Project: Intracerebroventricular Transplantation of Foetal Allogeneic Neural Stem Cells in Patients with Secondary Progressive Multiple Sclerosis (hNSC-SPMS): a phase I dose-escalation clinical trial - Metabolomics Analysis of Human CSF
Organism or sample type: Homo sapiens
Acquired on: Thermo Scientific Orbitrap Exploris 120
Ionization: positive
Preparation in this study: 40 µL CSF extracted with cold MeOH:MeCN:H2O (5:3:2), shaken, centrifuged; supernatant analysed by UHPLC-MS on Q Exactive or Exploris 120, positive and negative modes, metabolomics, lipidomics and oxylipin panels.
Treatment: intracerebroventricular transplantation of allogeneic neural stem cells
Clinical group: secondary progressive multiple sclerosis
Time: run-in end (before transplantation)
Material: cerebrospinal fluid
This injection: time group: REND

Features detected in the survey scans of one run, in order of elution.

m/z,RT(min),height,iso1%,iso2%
373.0808,0.03,4.6e4,-,-
143.9590,0.03,1.6e5,-,-
74.0964,0.03,3.0e5,-,-
106.0218,0.03,4.5e4,-,-
290.8872,0.04,7.3e4,-,-
168.9987,0.04,4.8e4,-,-
113.0292,0.04,8.0e4,-,-
181.9956,0.04,7.6e4,-,-
306.8946,0.05,7.7e4,-,-
141.0146,0.05,6.3e4,-,-
103.5093,0.05,5.9e4,-,-
288.8906,0.05,5.2e4,-,-
282.8835,0.05,4.6e4,-,-
277.9047,0.05,4.6e4,-,-
224.4650,0.05,4.5e4,-,-
305.8995,0.05,3.2e5,-,-
86.0064,0.05,1.9e5,-,-
259.0286,0.05,9.0e4,-,-
286.8921,0.05,8.3e4,-,-
246.8624,0.05,6.0e4,-,-
196.9936,0.05,4.6e4,-,-
115.9642,0.06,3.6e5,-,-
285.8936,0.06,1.8e5,-,-
113.0295,0.06,8.6e4,-,-
503.1577,0.06,5.7e4,-,-
113.0711,0.06,5.3e4,-,-
119.5356,0.06,4.9e4,-,-
156.0655,0.06,4.6e4,-,-
127.9722,0.06,4.5e4,-,-
328.9155,0.06,2.5e5,-,-
138.4800,0.06,2.1e5,-,-
98.0162,0.06,2.0e5,-,-
143.9589,0.06,2.0e5,-,-
119.0295,0.06,1.9e5,-,-
125.5356,0.06,6.9e4,-,-
115.0173,0.06,5.9e4,-,-
98.5009,0.06,5.6e4,-,-
303.9041,0.06,5.4e4,-,-
142.9557,0.06,4.8e4,-,-
155.9855,0.06,4.8e4,-,-
